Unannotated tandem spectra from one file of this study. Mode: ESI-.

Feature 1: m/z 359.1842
{117.042, 1000} | {150.909, 280} | {151.119, 347} | {156.048, 356} | {165.128, 390} | {179.130, 356} | {182.986, 365} | {209.163, 958} | {311.833, 322}

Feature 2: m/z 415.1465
{111.009, 627} | {116.924, 478} | {186.801, 463} | {221.071, 1000} | {229.033, 552} | {231.205, 403} | {261.989, 478} | {269.763, 716} | {272.704, 776} | {273.288, 911} | {280.025, 597} | {404.268, 851}

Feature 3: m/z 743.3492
{277.223, 1000} | {281.253, 45}

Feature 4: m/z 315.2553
{141.129, 1000}

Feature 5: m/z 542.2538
{152.994, 98} | {195.988, 49} | {196.035, 110} | {219.158, 57} | {277.219, 1000}

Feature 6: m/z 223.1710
{110.899, 919} | {119.921, 784} | {139.087, 1000} | {212.000, 865}

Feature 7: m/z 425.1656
{114.066, 326} | {119.051, 1000} | {134.034, 117} | {145.034, 417} | {163.052, 377} | {179.998, 99} | {195.048, 205} | {235.005, 165}

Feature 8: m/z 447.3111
{152.993, 210} | {202.103, 200} | {209.083, 155} | {314.264, 186} | {318.811, 155} | {329.243, 1000} | {331.268, 769} | {344.261, 203} | {367.315, 645} | {385.308, 538} | {402.337, 128} | {411.298, 214} | {429.321, 269}

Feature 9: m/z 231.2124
{159.040, 889} | {204.556, 1000} | {223.797, 722}

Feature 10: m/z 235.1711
{100.353, 796} | {103.625, 593} | {135.932, 741} | {140.523, 1000} | {159.613, 871} | {162.287, 722} | {176.119, 945} | {214.285, 926} | {224.548, 500} | {233.490, 574}

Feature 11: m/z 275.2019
{115.005, 387} | {116.104, 387} | {120.065, 304} | {121.029, 461} | {133.997, 393} | {138.918, 858} | {141.005, 387} | {154.009, 544} | {175.929, 440} | {194.937, 372} | {198.064, 1000} | {225.141, 450} | {233.089, 325} | {257.009, 304}

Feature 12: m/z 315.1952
{141.073, 340} | {187.159, 1000}
